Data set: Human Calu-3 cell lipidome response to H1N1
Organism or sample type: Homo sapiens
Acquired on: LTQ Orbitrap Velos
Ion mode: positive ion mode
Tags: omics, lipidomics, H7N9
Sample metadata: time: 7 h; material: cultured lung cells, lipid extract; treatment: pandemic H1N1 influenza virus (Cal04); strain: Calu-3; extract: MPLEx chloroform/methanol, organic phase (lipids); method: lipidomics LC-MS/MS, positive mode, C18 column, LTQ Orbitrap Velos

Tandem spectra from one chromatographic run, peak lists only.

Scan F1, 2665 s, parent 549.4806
95.0843,393|97.1000,182|109.0998,315|121.0995,262|123.1152,200|135.1150,228|137.1306,132|219.2075,98|237.2178,103|549.4800,999

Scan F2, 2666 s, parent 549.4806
211.1739,273|219.1660,436|237.1716,582|239.2077,413|265.2067,463|313.3167,999|321.2722,204|531.3898,704|532.2783,330|540.6239,226

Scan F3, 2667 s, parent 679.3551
133.0844,161|184.0707,999|185.0739,170|216.1007,67|283.9858,64|292.2317,68|309.2739,147|451.6733,62|489.8932,63|613.4139,85

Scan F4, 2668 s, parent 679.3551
184.0625,237|309.2732,251|491.2910,398|618.9866,217|620.7485,295|621.4429,424|634.4459,203|660.8339,346|661.5935,413|662.5026,999

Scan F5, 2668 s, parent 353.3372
95.0843,240|97.0997,215|109.0999,204|111.1152,119|116.9663,195|123.1154,151|137.1312,138|285.2744,999|330.9127,211|331.9092,91

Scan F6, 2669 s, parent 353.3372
241.0142,34|265.1709,30|283.1860,122|285.2469,999|317.3298,41|335.2852,377|336.2836,48

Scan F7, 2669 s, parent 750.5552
100.1109,64|146.9798,46|184.0706,999|185.0746,46|567.4298,44|750.5539,341

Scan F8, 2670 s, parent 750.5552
183.9830,259|478.3489,354|496.3269,999|595.4623,42|691.4535,162|732.5730,59

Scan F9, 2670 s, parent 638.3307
124.9982,45|184.0705,999|185.0741,304|186.0750,148|337.0193,47|393.0806,36|394.0826,34|526.1748,64|582.2385,90

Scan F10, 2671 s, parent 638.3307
183.9910,355|185.0754,89|186.1007,58|581.4327,149|582.2570,999|620.3634,75|621.3654,34

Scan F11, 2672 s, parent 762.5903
184.0418,211|577.5708,257|744.6285,999|745.4460,56

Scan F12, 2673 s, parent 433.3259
98.9830,999|149.0213,399|208.9503,115|210.9473,201

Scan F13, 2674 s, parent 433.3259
127.1258,235|141.0643,280|208.8864,94|210.8811,74|275.0682,572|289.1205,581|293.1422,65|318.8839,112|320.8875,999|322.8695,759

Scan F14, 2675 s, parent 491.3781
417.2466,144|431.3130,492|435.3846,143|446.6978,108|448.1861,115|455.4195,114|456.3068,172|463.4077,104|473.3482,999|474.3040,384

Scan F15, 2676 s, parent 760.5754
183.9919,999|575.5939,64|619.5314,150|742.6162,327|743.5605,47

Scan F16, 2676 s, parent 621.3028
215.1398,105|223.0485,101|271.2016,222|279.1105,171|335.1722,126|415.1742,75|433.1478,302|453.1161,119|509.1774,253|621.2949,999

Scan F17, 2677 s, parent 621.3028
241.1414,86|271.2763,131|279.1227,42|281.1906,30|335.2582,179|415.1959,152|433.3035,194|453.1866,62|509.2715,339|565.2987,999

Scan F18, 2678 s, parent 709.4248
183.9921,789|475.3463,333|483.4256,565|569.5048,488|575.6621,999|650.6768,777|651.5144,371|691.8027,731|692.6438,635|693.5161,639

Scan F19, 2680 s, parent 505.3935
370.3091,227|394.3711,103|407.3976,256|420.2227,124|445.2842,324|447.3965,207|470.0517,156|487.4259,999|488.3929,745|496.9646,679

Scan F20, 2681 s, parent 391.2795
71.0761,43|113.0634,257|148.9487,800|167.0314,191|261.1383,252|279.0660,999|373.3019,59

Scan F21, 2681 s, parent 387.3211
95.0844,999|97.1000,451|105.0685,429|109.0998,689|111.1154,239|121.0632,161|123.1152,376|137.1306,174|249.2540,56|267.2646,117

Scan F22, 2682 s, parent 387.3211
95.1029,30|97.1227,56|105.0508,120|109.1115,30|123.1042,32|137.0874,43|249.2325,102|267.2473,999|369.3555,110

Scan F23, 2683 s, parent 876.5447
509.5160,132|548.5457,115|789.0759,307|789.8324,273|791.5717,736|816.5803,124|817.6008,999|818.6534,516|858.1544,171|859.0020,268

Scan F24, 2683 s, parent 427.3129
101.0585,549|111.0426,999|129.0530,541|147.0636,42|269.2079,34|324.3217,34|427.3128,969

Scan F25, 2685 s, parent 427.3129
128.9636,137|269.1393,999|287.1895,251|409.2668,139|410.3674,47

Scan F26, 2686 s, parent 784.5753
184.0489,473|599.5198,61|601.4924,122|643.5842,119|724.7659,69|725.5861,999|726.4410,82|728.6185,71|766.5864,749|767.6265,274

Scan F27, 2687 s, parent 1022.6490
680.7404,103|842.6775,111|860.7476,101|879.6547,150|903.6041,453|937.6262,129|959.6544,89|1004.0326,125|1004.6581,999|1005.5073,145

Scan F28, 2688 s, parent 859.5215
184.0705,880|185.0731,56|283.0147,999|284.0180,326|285.0188,179|287.2327,47|313.2686,86|575.4955,54|577.5012,206|676.5322,50

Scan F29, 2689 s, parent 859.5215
282.9777,671|283.9941,168|285.0280,238|521.3258,163|535.6172,237|577.6172,393|599.5661,999|774.6714,119|800.5673,236|841.4601,602

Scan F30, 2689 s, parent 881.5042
265.0046,42|283.0148,999|313.2693,94|599.4941,113|621.4766,157

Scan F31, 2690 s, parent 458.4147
98.0953,40|156.1361,163|174.1465,999|325.3060,504|440.4039,45|458.4143,552

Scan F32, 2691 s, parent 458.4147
156.1357,49|174.0609,540|325.2792,999|326.2950,53|440.4308,96|441.3228,33

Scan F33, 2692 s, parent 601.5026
91.0531,595|95.0844,999|96.0875,329|105.0685,491|109.0997,568|119.0839,526|133.0992,406|313.2690,345|314.2731,569|315.2766,441

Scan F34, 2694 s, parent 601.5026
203.2086,44|269.1601,74|270.3299,49|271.2488,51|313.2189,646|314.2669,999|315.3401,726|368.4278,62|583.2448,43|584.2278,108

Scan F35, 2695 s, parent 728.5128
184.0603,999|545.7236,30|668.2606,34|669.5144,70|685.5823,31|710.4019,65

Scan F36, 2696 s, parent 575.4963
95.0843,610|97.0999,257|109.0997,386|121.0995,407|123.1152,238|135.1149,358|149.1302,185|237.2177,155|265.2485,159|575.4948,999

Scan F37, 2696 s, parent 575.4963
219.1830,218|237.1667,905|239.1763,263|247.2272,245|263.1989,358|265.2119,999|319.2982,300|321.3341,270|501.5232,427|557.5184,227

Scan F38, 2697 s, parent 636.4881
183.9541,999|185.1707,38|525.1955,34|580.7858,66|581.4184,367

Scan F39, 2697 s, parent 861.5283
176.9921,63|184.0284,73|184.0703,999|185.0742,171|283.0138,135|447.0000,87|447.9672,61|499.7116,90|840.8412,62|859.5814,61

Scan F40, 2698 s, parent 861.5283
425.2248,103|475.1769,118|523.3180,419|599.5270,158|600.5807,608|601.6250,999|676.7539,144|694.5764,103|802.4794,239|843.5796,324

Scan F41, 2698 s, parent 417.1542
147.1147,189|161.1303,21|189.1610,28|215.1398,51|223.0486,57|228.9991,277|279.1105,55|305.0295,47|361.0916,113|417.1530,999

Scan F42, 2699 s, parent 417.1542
159.0358,34|215.0945,217|223.0783,172|228.9424,127|271.1782,68|279.0485,597|304.9930,217|335.1662,723|361.0767,999|399.3433,83

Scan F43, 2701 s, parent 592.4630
280.2561,66|364.3158,324|451.5086,999|505.4341,107|532.3157,133|534.4453,74|557.5485,89|574.5162,561|575.4736,357|584.0093,179

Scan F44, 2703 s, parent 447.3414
85.1093,123|141.1274,563|148.9284,52|166.9917,52|289.1018,606|307.1637,999|429.3949,36

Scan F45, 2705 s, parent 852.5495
184.0352,233|331.0802,89|508.5312,123|547.3353,82|603.4407,93|793.6116,334|815.7988,112|818.6140,103|834.6792,384|852.5609,999

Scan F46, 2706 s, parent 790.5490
183.9957,425|406.2614,177|591.5400,380|605.7842,437|607.4105,463|648.3954,178|649.7699,245|695.5939,157|731.4749,629|772.6963,999

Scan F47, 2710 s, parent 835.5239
184.0766,142|475.3499,107|479.4464,104|497.2845,100|655.1031,98|748.6163,621|775.6335,97|776.5834,114|808.4027,91|817.7456,999

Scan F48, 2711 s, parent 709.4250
184.1033,336|222.1963,61|563.5276,61|611.7285,67|649.4305,210|672.6091,121|673.6442,106|690.6079,999|691.6160,323|692.6132,191

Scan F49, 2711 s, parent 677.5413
184.0708,999|185.0744,283|186.0750,129

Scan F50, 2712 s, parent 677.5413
184.0595,999|185.0004,324|186.1082,98|491.3151,30|617.5554,57|642.4633,34|654.2160,33|659.6606,238|660.4349,39|677.5416,284

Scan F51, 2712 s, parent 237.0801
116.9666,999|134.9768,116|152.9871,33|195.0333,945|237.0794,33

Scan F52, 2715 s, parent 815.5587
184.0927,873|309.2726,335|485.3852,258|595.4908,280|609.3618,433|645.0371,385|755.4352,999|772.7002,288|783.7308,315|797.5938,881

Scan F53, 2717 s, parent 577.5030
95.0844,932|96.0877,270|97.1000,269|109.0998,633|110.1031,230|121.0995,275|123.1152,363|135.1149,227|137.1305,180|577.5029,999

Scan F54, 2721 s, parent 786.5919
183.9929,999|392.2759,68|504.5437,40|522.4634,76|599.5786,91|601.5625,47|645.6722,260|727.4404,364|768.7131,554|769.4487,44

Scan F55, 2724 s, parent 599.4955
91.0532,238|93.0688,164|95.0844,405|105.0686,207|109.0998,247|119.0840,315|133.0995,214|203.1768,193|313.2696,999|599.4951,337

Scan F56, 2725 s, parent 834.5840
184.0630,452|649.6522,188|651.7457,168|736.6908,204|747.6165,999|774.5187,160|775.6990,725|778.4656,158|808.7067,182|816.7048,852

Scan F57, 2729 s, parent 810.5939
184.0052,336|541.9428,46|570.4423,33|627.4511,30|669.6735,228|712.5593,55|751.5094,486|780.6713,32|792.7628,999|793.6763,216

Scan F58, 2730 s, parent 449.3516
85.0947,308|141.0465,818|142.0510,653|289.2257,258|290.1017,399|291.1742,805|307.2316,301|308.1364,669|309.1715,999|431.3959,780

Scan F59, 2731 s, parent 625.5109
91.0531,435|93.0687,382|95.0843,802|105.0685,330|109.0998,437|119.0839,492|121.0996,397|133.0993,336|339.2844,896|625.5092,999

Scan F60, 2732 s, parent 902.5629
162.8756,53|184.0705,529|286.9865,999|293.8535,43|304.9970,122|386.8810,49|416.5070,48|442.7796,47|485.1940,53|817.4863,127

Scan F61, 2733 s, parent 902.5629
286.9434,999|485.2548,79|639.5998,180|647.2776,81|817.6752,130|844.6694,62|859.7804,66|870.5962,74|884.7778,190|885.7201,71

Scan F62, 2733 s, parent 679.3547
184.0706,999|185.0742,294|186.0748,282|187.0781,48

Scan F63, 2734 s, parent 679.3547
184.0163,822|185.0800,410|309.2122,199|325.2330,203|335.2626,175|506.4464,195|565.3350,217|660.6206,282|661.5363,786|662.5272,999

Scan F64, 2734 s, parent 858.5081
184.0706,276|265.0045,36|283.0148,999|284.0182,163|575.4947,38|576.4983,219|598.4792,47

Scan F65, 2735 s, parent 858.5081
282.9900,999|283.9967,140|575.6368,49|576.5731,344|597.6294,131|598.5153,685|615.7841,33|616.6509,79|799.5848,138|840.7827,42

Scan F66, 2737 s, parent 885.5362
184.0709,999|185.0745,71|283.0143,103|285.0204,60|313.2469,57|313.2705,53|339.2838,117|343.2588,53|369.2735,169|625.5092,392

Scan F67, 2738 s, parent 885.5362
184.1294,84|269.3088,60|339.3585,86|343.3541,66|624.7921,109|625.6460,999|731.6746,256|811.5985,85|854.6106,81|867.8905,207

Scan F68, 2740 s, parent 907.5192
265.0047,45|283.0149,999|339.2846,76|625.5096,104|647.4913,144

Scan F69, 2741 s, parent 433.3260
98.9829,999|149.0211,87|208.9501,240|210.9469,318|212.9438,38|320.9147,69|322.9118,44

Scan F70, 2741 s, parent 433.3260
141.0594,76|148.9228,95|208.9107,63|210.8972,121|275.1150,239|289.1652,188|318.8973,98|320.8806,999|322.8665,740|415.3403,60

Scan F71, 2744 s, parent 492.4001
447.3409,999|474.5648,134

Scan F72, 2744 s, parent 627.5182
91.0532,269|95.0844,553|105.0686,259|109.0999,340|119.0841,298|121.0996,248|339.2840,281|340.2880,627|341.2921,297|627.5173,999

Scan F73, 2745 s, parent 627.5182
200.9941,54|269.2142,68|270.2286,120|339.3120,585|340.3090,999|341.2636,679|343.3864,58|344.3687,52|395.3223,57|609.4591,54

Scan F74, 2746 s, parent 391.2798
133.1339,324|149.0564,490|187.1162,517|204.9976,212|233.1639,256|279.2128,893|341.3898,220|342.1975,249|355.4048,277|373.2616,999

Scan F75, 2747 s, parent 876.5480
519.5471,301|591.5063,343|594.3837,317|789.6035,280|791.6101,478|805.3724,382|817.7823,980|844.1749,480|858.6810,999|859.4752,427

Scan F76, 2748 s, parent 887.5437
124.9973,42|184.0705,999|185.0737,99|230.1488,35|283.0135,57|286.9885,46|625.5087,41|627.5182,208|738.8276,38

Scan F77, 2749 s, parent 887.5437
283.0459,55|550.8465,60|625.6141,196|626.6411,306|627.6276,999|630.2891,46|802.6880,62|828.8593,60|869.8682,156|870.4965,62

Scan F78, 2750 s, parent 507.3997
375.2447,72|413.3429,73|422.2246,67|431.3440,54|449.3999,88|472.1092,61|486.0199,44|489.4913,999|490.5731,128|498.9767,141

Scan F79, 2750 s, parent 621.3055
147.1148,315|223.0486,465|225.0641,683|229.0956,620|239.0797,373|271.2016,461|279.1105,379|295.1417,313|415.1742,863|433.1482,999

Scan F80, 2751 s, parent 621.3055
225.0885,135|239.0459,120|285.2152,110|295.1279,148|335.1383,116|337.2189,210|415.1923,999|433.1092,549|509.2762,315|565.3418,895

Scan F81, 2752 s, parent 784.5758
183.9993,665|445.1555,112|446.3670,96|459.3069,99|460.4041,96|599.5659,235|643.6573,71|725.5582,545|766.6217,999|767.6566,90

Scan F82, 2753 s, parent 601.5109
95.0844,685|97.1000,225|107.0842,167|109.0998,439|121.0996,296|123.1153,269|135.1151,271|263.2333,194|265.2491,216|601.5105,999

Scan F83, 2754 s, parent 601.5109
135.0602,161|163.1623,140|245.2587,159|263.3138,646|265.2589,813|313.2441,169|319.3225,999|321.2370,371|527.5915,552|545.5842,181

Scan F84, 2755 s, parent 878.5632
287.0234,999|361.2872,198|461.3100,270|477.3294,321|693.7156,193|818.7057,330|819.7645,990|830.8427,262|842.8267,302|861.4882,608

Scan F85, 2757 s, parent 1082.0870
601.1686,489|799.7272,120|840.2607,416|904.2318,999|929.7433,646|1019.0712,952|1020.7437,730|1036.4838,512|1063.7925,421

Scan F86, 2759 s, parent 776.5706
183.9999,260|504.4355,369|522.3795,999|591.7218,59|758.6512,182|776.5807,73

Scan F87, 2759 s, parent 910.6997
184.0705,297|283.0148,999|284.0184,445|285.0193,530|286.0236,72|339.2840,56|340.2888,65|628.5207,99|648.4937,65|650.4997,116

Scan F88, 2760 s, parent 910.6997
282.9790,202|283.9506,84|284.9716,92|626.6108,90|628.6226,96|647.5633,85|648.5520,561|649.5275,318|650.5328,999|892.5439,68

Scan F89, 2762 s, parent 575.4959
95.0843,932|97.0999,426|107.0841,206|109.0998,605|111.1154,210|121.0995,584|123.1152,343|135.1149,538|149.1303,275|575.4954,999

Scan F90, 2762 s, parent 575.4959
219.2269,257|237.1928,876|247.2019,218|263.1604,219|265.2221,999|313.2180,347|319.2830,228|321.2593,451|339.3108,481|501.4741,417

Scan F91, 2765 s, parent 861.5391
579.4572,244|627.6729,197|672.7142,221|677.8538,256|727.6929,323|741.2681,209|801.5927,361|825.6310,459|829.6215,224|843.5071,999

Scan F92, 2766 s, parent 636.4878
184.0790,532|357.3574,59|448.3524,59|525.5295,64|575.3669,94|581.2805,999|582.1404,65|618.7733,114|633.1071,46|636.4890,685

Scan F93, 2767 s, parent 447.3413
85.0878,198|99.0803,136|141.0702,910|148.9964,42|289.1444,999|307.1693,772

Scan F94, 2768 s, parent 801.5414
183.9857,880|185.0392,135|219.1393,669|511.3038,105|583.5754,221|660.8240,223|742.5707,502|783.6195,853|784.6490,299|801.5375,999

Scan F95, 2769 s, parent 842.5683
262.3052,511|500.5320,920|503.9212,161|518.6132,665|622.3381,199|662.5243,508|680.7212,999|783.5962,289|806.6555,210|824.6564,527

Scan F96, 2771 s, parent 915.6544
424.0575,57|469.4569,999|683.4827,124|757.7306,49|828.6519,53|841.4952,56|860.5988,47|871.8634,61|879.6890,95|897.7019,267

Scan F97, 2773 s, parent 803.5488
183.9761,324|185.0822,71|219.1095,999|220.1470,826|221.1926,129|618.6896,75|730.6147,163|785.0818,126|785.8383,677|786.5455,947

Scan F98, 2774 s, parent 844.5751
184.0980,193|623.3959,105|624.5555,101|659.6659,999|672.5383,322|732.6316,303|785.5336,130|788.4741,718|808.6805,104|826.6448,449

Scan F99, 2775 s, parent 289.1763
106.0612,323|135.1070,178|173.1912,117|177.1388,117|205.1956,117|229.0618,177|247.2526,171|253.1338,288|261.1894,254|271.1569,999

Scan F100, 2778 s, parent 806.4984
152.0048,85|184.0708,40|219.1714,64|241.1532,62|370.1695,285|588.3333,187|806.4972,999

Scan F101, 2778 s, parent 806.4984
241.1240,83|370.1756,531|588.4054,999

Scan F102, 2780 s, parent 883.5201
282.9427,847|601.5084,379|623.5383,999|641.5612,62

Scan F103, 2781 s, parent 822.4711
318.0656,482|460.6778,469|476.3501,316|604.4957,999|639.8633,282|695.8749,470|724.4631,354|766.5891,923|780.4984,531|804.7157,542

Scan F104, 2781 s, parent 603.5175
95.0843,148|96.0876,49|97.0999,47|109.0997,94|121.0995,72|123.1152,64|135.1149,66|265.2500,58|266.2520,58|603.5174,999

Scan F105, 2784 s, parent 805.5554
152.0043,31|184.0704,999|185.0742,139|370.1683,149|588.3304,106

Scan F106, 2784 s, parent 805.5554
241.1220,75|370.1584,598|588.3710,999

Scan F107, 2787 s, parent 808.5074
241.1633,88|242.1599,46|370.1475,430|371.1648,510|372.2576,211|588.3896,226|589.4037,800|590.3857,999|749.6573,63|790.7263,81

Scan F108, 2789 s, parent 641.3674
283.2794,255|365.2418,151|385.2081,141|442.4368,178|449.5182,255|495.5173,283|517.5103,999|581.4033,250|623.6362,968|624.5540,355

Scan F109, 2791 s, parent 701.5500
183.9780,999|259.2193,37|517.7232,41|518.5840,71|642.4576,777|643.5218,177|645.4573,38|683.6967,189|684.5393,46|688.2623,35

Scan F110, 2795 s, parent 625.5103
91.0531,294|93.0687,210|95.0843,463|105.0685,249|109.0998,248|119.0840,299|121.0995,330|135.1149,256|339.2843,999|625.5090,418

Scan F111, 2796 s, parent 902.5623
454.4456,164|504.5192,163|674.7297,157|763.6377,179|772.6223,173|842.5063,999|848.4500,190|884.5698,757|885.4113,333|886.0316,162

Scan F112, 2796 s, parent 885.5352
184.0707,312|219.1700,30|283.0151,999|284.0182,299|285.0197,194|602.5133,53|603.5172,177|625.5068,123

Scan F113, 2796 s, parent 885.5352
282.9990,633|283.9973,182|285.0508,164|602.6329,101|603.6501,266|623.4572,131|624.5463,194|625.5493,999|643.6395,49|867.7476,78

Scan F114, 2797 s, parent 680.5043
183.9802,999|184.9617,323|185.9707,174

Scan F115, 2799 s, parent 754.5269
183.9979,999|185.0775,37|695.3972,117|696.4486,58

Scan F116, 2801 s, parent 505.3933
264.1795,119|282.0185,771|283.3282,999|316.2615,132|415.6916,701|446.5175,293|469.3888,323|476.1685,137|488.7968,316

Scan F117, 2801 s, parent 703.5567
183.9792,999|184.9642,310|185.9487,108|644.5013,32|685.6093,181

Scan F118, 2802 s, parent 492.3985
264.4236,72|325.1696,281|450.4433,522|474.6260,999
